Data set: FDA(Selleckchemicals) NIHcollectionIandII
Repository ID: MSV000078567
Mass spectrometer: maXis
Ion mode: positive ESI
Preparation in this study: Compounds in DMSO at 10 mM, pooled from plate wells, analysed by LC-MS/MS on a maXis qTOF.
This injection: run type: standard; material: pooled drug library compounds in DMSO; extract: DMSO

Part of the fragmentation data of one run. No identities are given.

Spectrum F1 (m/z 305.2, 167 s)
mz,intensity
63.8,160
107.0,288
115.0,163
116.1,128
147.1,186
172.9,136
177.4,136
178.0,134
183.7,131
193.1,125
201.0,119
222.1,238
223.1,131
281.0,134
283.0,122
302.0,131
303.2,131
305.2,999

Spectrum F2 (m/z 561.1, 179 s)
mz,intensity
298.0,665
300.0,245
301.0,128
308.0,258
310.0,258
312.0,101
330.1,466
331.1,185
332.0,349
340.0,191
341.1,193
342.0,122
529.1,213
530.1,126
560.8,95
561.2,999
561.2,160
561.4,96

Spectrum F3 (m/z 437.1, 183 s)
mz,intensity
64.9,70
85.0,65
121.1,89
148.0,63
167.6,75
191.0,109
284.2,70
299.0,78
310.1,66
312.1,80
340.1,75
347.0,65
355.1,73
357.0,92
377.1,326
421.8,68
437.1,999
437.2,68

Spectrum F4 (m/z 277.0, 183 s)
mz,intensity
101.5,63
113.8,55
124.4,54
147.0,55
157.0,55
176.6,59
199.6,55
212.9,63
215.7,55
230.1,61
245.1,51
263.1,50
265.6,59
271.4,54
275.1,51
275.1,59
275.2,96
277.0,999

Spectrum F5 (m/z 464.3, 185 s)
mz,intensity
65.5,80
74.9,111
150.1,96
151.1,193
177.1,88
189.1,88
190.1,84
206.1,94
209.1,88
296.2,109
307.2,249
307.7,105
332.0,80
359.2,84
366.9,86
370.2,130
446.6,88
464.3,999

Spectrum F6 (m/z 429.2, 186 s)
mz,intensity
85.1,47
85.5,60
110.5,50
115.9,52
124.6,57
131.3,57
140.4,48
150.0,186
151.0,87
175.2,49
178.0,771
179.0,123
180.0,94
191.0,66
267.1,49
370.1,133
392.6,53
429.2,999

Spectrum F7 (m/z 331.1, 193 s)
mz,intensity
130.9,39
136.8,35
145.6,35
219.1,43
220.4,47
227.0,39
229.3,38
233.0,41
233.1,35
243.8,42
247.1,35
274.4,39
284.9,35
285.6,38
290.2,38
329.2,39
331.1,999
331.2,36

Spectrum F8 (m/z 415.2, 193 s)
mz,intensity
62.5,84
92.2,82
96.4,79
108.0,105
108.3,89
174.0,103
175.3,93
178.0,999
201.7,93
284.1,89
311.1,80
312.1,140
318.1,87
357.5,86
370.1,288
391.1,89
413.3,105
415.2,753

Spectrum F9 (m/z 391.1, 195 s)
mz,intensity
45.6,26
55.8,28
137.0,24
149.0,39
192.6,26
195.9,23
248.6,24
270.0,24
279.0,27
295.0,29
303.5,29
319.5,24
327.6,24
353.7,29
367.8,23
380.5,28
389.2,23
391.1,999

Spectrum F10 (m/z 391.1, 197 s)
mz,intensity
86.6,44
101.9,42
106.8,59
149.0,44
171.0,49
185.0,41
193.9,41
251.1,47
311.1,41
333.1,62
335.5,46
337.1,44
347.1,41
347.2,45
348.9,42
352.9,41
391.1,999
391.3,41

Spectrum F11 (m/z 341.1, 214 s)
mz,intensity
51.8,59
52.0,68
60.4,71
96.7,62
105.2,65
130.1,237
130.1,57
137.0,106
164.0,57
165.1,181
177.0,74
179.1,204
180.1,210
181.1,69
215.1,999
261.0,73
266.3,59
326.0,64

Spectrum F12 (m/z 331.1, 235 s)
mz,intensity
76.1,60
131.5,79
148.5,67
193.4,52
195.0,66
201.0,61
218.1,51
218.9,66
248.9,58
260.0,67
265.1,79
272.0,71
278.5,64
309.1,79
318.6,61
331.1,999
331.2,73

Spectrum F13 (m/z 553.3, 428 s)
mz,intensity
93.0,99
151.9,81
164.1,81
164.1,85
189.1,75
209.9,74
241.1,128
242.6,86
243.1,999
244.1,230
245.1,86
253.1,70
371.2,70
371.9,77
441.3,77
483.0,80
550.5,117
553.3,121

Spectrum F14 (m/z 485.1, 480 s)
mz,intensity
159.0,81
209.0,113
216.9,68
218.2,86
288.9,92
294.5,126
405.0,97
416.3,86
447.0,120
447.1,81
451.0,90
482.3,79
482.8,101
483.3,83
485.1,999
485.4,54

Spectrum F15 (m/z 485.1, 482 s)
mz,intensity
153.6,53
225.1,50
272.0,52
272.9,43
290.7,43
300.7,41
303.0,35
323.9,35
346.2,39
352.9,38
385.2,40
438.7,53
465.8,36
475.8,36
484.9,42
485.1,999
485.3,37
485.4,37

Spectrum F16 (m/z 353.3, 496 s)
mz,intensity
109.1,104
111.1,77
127.1,92
135.0,79
147.1,80
167.9,91
178.3,92
237.8,94
238.9,75
289.4,97
309.9,96
313.3,145
322.5,86
331.3,140
332.3,92
334.1,77
353.1,86
353.3,999

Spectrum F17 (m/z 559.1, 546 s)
mz,intensity
58.8,66
96.2,60
124.1,55
150.0,58
251.1,54
288.9,85
300.1,62
301.2,68
352.2,57
358.0,50
411.8,53
489.8,62
495.4,52
507.2,57
559.1,999
559.2,57
559.3,61
559.4,90

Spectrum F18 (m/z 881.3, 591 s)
mz,intensity
103.9,68
146.3,64
159.0,67
160.0,75
172.0,70
172.1,161
227.0,130
271.0,145
286.0,113
294.9,77
368.5,74
443.3,67
471.1,999
472.1,478
473.1,517
474.1,120
475.1,152
881.6,93

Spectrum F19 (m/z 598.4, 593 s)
mz,intensity
138.0,87
227.0,134
294.9,101
340.3,91
349.3,85
414.9,89
459.8,85
532.9,85
560.8,87
563.4,93
587.4,188
588.4,106
594.8,99
595.7,87
595.9,110
596.4,153
598.2,110
598.4,999

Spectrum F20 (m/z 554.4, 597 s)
mz,intensity
159.0,87
218.9,87
227.0,124
232.1,91
266.2,95
279.0,104
282.9,102
352.9,95
355.4,97
370.8,93
400.9,120
420.9,89
478.8,93
511.3,110
551.8,100
552.3,102
552.4,99
554.4,999

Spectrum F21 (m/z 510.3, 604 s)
mz,intensity
123.1,53
137.1,58
199.1,76
227.0,53
268.9,69
276.2,61
308.9,64
329.2,88
395.2,55
439.1,53
464.0,55
471.8,52
481.3,62
507.3,57
508.4,57
508.6,74
508.6,57
510.3,999

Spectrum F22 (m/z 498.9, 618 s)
mz,intensity
53.4,104
118.7,95
144.9,104
159.0,289
162.0,100
227.0,999
229.5,89
243.1,109
259.2,93
294.9,164
345.9,109
358.3,107
362.9,322
430.9,124
459.0,118
496.3,104
496.3,202
496.8,93

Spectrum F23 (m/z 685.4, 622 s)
mz,intensity
214.1,74
216.0,71
299.5,82
346.8,76
427.3,78
434.9,74
482.8,71
505.7,78
513.3,92
529.9,71
551.1,79
635.8,94
643.4,107
649.4,73
650.9,74
663.4,78
683.5,71
685.4,999

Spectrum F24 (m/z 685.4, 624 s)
mz,intensity
125.1,74
219.1,65
231.1,72
243.9,99
277.4,76
294.2,62
343.2,62
365.0,64
384.0,69
443.2,82
472.9,69
483.2,62
612.4,77
618.3,96
640.6,76
649.4,79
685.4,999
685.6,67

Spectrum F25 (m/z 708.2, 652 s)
mz,intensity
143.5,143
145.1,117
159.0,122
291.2,135
292.1,143
314.1,117
374.1,135
430.9,117
434.9,119
511.2,117
512.9,138
551.3,209
607.4,191
673.5,122
678.4,125
694.3,135
699.3,122
708.2,999

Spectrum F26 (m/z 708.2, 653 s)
mz,intensity
227.0,227
318.2,79
373.9,88
420.9,70
439.1,69
467.6,83
495.3,106
551.3,72
553.0,72
560.9,85
573.1,112
607.4,74
641.5,79
702.4,78
706.5,103
707.9,92
708.2,999
708.5,141

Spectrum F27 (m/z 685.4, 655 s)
mz,intensity
144.9,56
159.0,75
228.0,45
249.1,51
273.2,51
294.9,59
337.3,55
362.9,52
377.2,46
384.4,54
447.3,54
484.1,49
490.9,49
523.7,45
528.1,58
602.0,49
683.4,45
685.4,999

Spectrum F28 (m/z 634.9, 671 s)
mz,intensity
52.1,91
65.1,93
82.3,103
159.0,473
211.1,81
227.0,999
254.1,107
294.9,95
295.9,99
329.2,91
362.9,445
363.9,91
414.4,138
430.9,653
431.9,85
451.0,87
498.9,166
632.5,113

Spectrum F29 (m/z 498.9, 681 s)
mz,intensity
85.0,67
129.0,79
156.5,60
159.0,300
167.8,58
175.4,55
184.9,69
227.0,999
228.0,84
229.0,60
294.9,223
355.1,79
362.9,134
364.0,84
412.7,67
432.9,61
453.4,55
497.4,69

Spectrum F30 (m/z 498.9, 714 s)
mz,intensity
59.3,66
83.6,65
84.3,60
99.5,56
141.0,52
154.7,82
159.0,330
181.3,52
227.0,999
228.0,53
229.0,139
288.0,60
294.9,105
362.9,189
381.9,84
465.4,51
496.3,57
496.8,49

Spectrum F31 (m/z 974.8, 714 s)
mz,intensity
134.4,139
160.0,197
167.1,106
226.9,999
294.9,337
362.9,183
430.9,272
498.9,233
566.9,197
634.9,154
635.9,112
702.9,224
703.9,150
770.9,285
772.9,127
838.8,310
943.7,116
974.8,110

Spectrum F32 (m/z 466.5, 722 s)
mz,intensity
73.3,91
189.8,79
210.2,77
236.2,142
242.3,81
271.0,117
294.9,77
307.2,89
329.2,81
380.2,79
399.3,105
401.0,105
463.3,81
464.8,105
466.2,91
466.5,999
466.6,87
466.8,176

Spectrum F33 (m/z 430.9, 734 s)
mz,intensity
60.1,40
60.2,43
91.0,43
159.0,318
161.0,40
180.1,41
201.0,45
226.8,49
227.0,999
228.0,107
294.9,72
295.9,40
311.3,69
362.9,96
397.2,41
429.3,49
430.8,59
431.2,43

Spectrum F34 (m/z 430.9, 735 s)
mz,intensity
91.0,58
138.9,65
159.0,233
160.0,52
160.1,49
164.6,44
177.6,44
189.8,51
227.0,999
228.0,89
294.9,169
361.0,43
361.2,54
362.9,122
366.3,44
391.0,44
431.3,102
431.3,62

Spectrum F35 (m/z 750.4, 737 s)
mz,intensity
159.0,140
218.9,94
226.9,180
228.0,94
231.1,88
271.0,134
329.2,88
388.9,90
474.9,150
571.5,100
594.4,92
694.3,132
709.4,999
710.4,463
710.4,118
711.4,475
712.4,223
750.5,110

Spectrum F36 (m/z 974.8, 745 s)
mz,intensity
159.0,367
227.0,999
228.0,153
258.9,120
294.9,310
362.9,603
371.2,111
430.9,429
498.9,245
566.9,197
634.9,330
700.6,127
702.9,284
703.9,116
770.9,212
838.8,334
906.8,127
974.8,127

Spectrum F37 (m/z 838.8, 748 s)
mz,intensity
159.0,168
227.0,999
228.0,57
311.9,58
362.9,219
430.9,354
498.9,297
499.9,95
566.9,342
634.9,298
636.9,65
675.6,59
702.9,214
703.9,64
704.9,61
770.9,120
834.5,63
838.6,65

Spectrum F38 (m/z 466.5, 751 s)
mz,intensity
62.8,31
106.9,28
184.9,28
227.0,142
259.7,29
289.5,28
290.2,35
328.2,34
329.2,28
337.5,28
362.9,43
441.0,32
444.7,39
461.4,40
464.8,33
466.3,58
466.5,999
466.8,61
